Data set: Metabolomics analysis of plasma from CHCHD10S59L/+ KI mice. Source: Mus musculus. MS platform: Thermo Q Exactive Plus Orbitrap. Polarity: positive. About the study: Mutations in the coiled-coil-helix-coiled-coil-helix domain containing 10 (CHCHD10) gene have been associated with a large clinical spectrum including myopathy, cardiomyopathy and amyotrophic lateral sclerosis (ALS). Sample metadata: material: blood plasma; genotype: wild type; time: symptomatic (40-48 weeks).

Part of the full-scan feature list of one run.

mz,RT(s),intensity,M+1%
526.334,588,3.2e5,58
151.048,588,2.5e5,-
83.061,588,1.8e6,-
102.056,588,4.1e5,-
148.074,588,3.1e5,-
215.052,588,1.2e6,17
210.073,588,2.6e5,-
346.058,588,2.5e5,-
688.381,588,7.1e5,53
101.072,589,1.1e6,-
344.693,589,6.8e5,65
428.713,589,3.4e5,-
171.077,589,1.2e6,12
790.994,589,1.8e6,96
615.352,589,3.7e5,51
520.649,589,5.5e5,-
148.074,589,4.0e5,-
58.065,589,2.9e5,-
588.316,590,8.2e5,43
86.061,590,5.9e5,-
619.258,590,5.1e5,-
546.797,590,3.6e5,86
155.107,590,2.5e5,-
570.342,590,7.5e5,41
778.993,591,1.0e6,83
560.336,591,4.0e5,-
520.664,591,2.6e5,-
158.082,591,1.6e6,-
144.066,591,1.5e6,-
766.993,591,1.2e6,81
502.331,591,9.7e5,-
468.309,591,6.1e5,-
520.827,591,5.9e5,-
109.102,591,2.6e5,-
143.082,591,1.2e6,-
534.796,591,5.3e5,-
98.985,592,9.0e5,-
73.029,592,2.8e5,-
767.995,592,5.9e5,-
150.128,592,2.9e5,-
125.000,592,1.3e6,-
565.319,592,6.1e5,-
496.620,592,4.9e5,-
496.053,593,1.5e6,32
98.985,593,1.1e6,-
507.826,593,2.0e6,-
497.640,593,3.3e5,-
495.470,593,2.7e5,-
125.000,593,1.7e6,-
770.464,593,9.2e5,71
523.800,593,6.9e5,75
58.065,593,4.8e5,-
215.085,593,4.0e5,-
497.783,593,2.9e5,-
114.092,593,7.3e5,-
478.314,593,4.2e5,-
564.316,594,1.1e6,-
508.827,594,4.1e5,-
496.039,594,4.1e5,-
166.063,594,3.9e5,-
595.258,594,1.8e6,33
496.636,594,1.3e6,-
479.335,594,1.1e6,-
522.797,594,1.9e6,59
755.995,594,1.3e6,63
533.787,595,4.8e5,-
155.107,595,3.5e5,-
184.986,595,2.8e5,-
186.957,595,2.7e5,-
789.488,595,2.6e5,-
518.816,595,3.2e5,-
289.178,595,3.0e5,-
566.316,595,3.0e5,-
177.096,595,2.5e5,-
522.358,595,1.4e6,-
88.076,595,1.3e6,-
200.092,595,5.1e5,-
585.228,595,4.1e5,-
538.353,595,3.0e5,-
568.326,596,1.4e6,30
668.416,596,3.3e5,48
287.110,596,3.0e5,-
279.171,596,7.4e5,-
61.041,596,6.0e5,-
506.319,596,4.0e5,64
534.320,596,2.8e5,-
497.160,596,1.1e6,31
204.124,596,7.2e5,-
160.134,596,3.0e5,-
132.077,597,1.7e6,-
86.061,598,5.2e5,-
544.341,598,3.7e5,29
159.113,598,4.4e5,-
525.376,598,4.1e5,-
516.307,599,1.9e6,28
262.166,599,1.5e6,12
532.281,599,1.1e6,34
564.368,599,2.9e5,33
248.150,599,8.5e5,12
119.090,599,3.3e5,-
